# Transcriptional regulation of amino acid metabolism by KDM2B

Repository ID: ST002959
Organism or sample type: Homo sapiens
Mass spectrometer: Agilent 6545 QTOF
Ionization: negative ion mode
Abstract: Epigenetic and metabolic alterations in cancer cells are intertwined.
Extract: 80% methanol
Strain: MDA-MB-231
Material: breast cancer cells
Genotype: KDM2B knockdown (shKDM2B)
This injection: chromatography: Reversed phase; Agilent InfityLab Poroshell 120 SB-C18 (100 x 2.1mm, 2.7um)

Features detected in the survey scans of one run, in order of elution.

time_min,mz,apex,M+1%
1.20,381.7382,2.0e5,-
1.20,640.6074,1.8e5,-
1.20,548.6409,1.6e5,-
1.20,669.5244,1.6e5,-
1.20,496.6521,1.6e5,-
1.20,749.4730,1.5e5,-
1.20,747.4781,1.5e5,-
1.20,482.6766,1.5e5,-
1.20,641.5461,1.2e5,-
1.20,874.3944,1.1e5,-
1.21,494.6522,3.2e5,-
1.21,702.5330,3.1e5,-
1.21,604.5834,3.1e5,-
1.21,700.5352,2.8e5,-
1.21,614.5938,2.7e5,-
1.21,496.8079,2.2e5,-
1.21,509.8248,2.0e5,-
1.21,854.4258,1.9e5,-
1.21,818.4498,1.7e5,-
1.21,376.8962,1.7e5,-
1.21,858.4175,1.6e5,-
1.21,425.7106,1.4e5,-
1.21,431.7496,1.4e5,-
1.22,335.9499,3.6e5,-
1.22,391.9114,3.4e5,-
1.22,341.9033,3.2e5,-
1.22,371.7699,3.0e5,-
1.22,399.8624,3.0e5,-
1.22,343.9005,2.7e5,-
1.22,339.7710,2.6e5,-
1.22,440.8934,2.5e5,-
1.22,239.9242,2.4e5,-
1.22,173.1031,2.2e5,-
1.22,189.9876,2.1e5,-
1.22,297.8830,2.0e5,-
1.22,521.8168,2.0e5,-
1.22,176.0084,2.0e5,-
1.22,241.9212,1.9e5,-
1.22,449.8699,1.6e5,-
1.22,119.9455,1.5e5,-
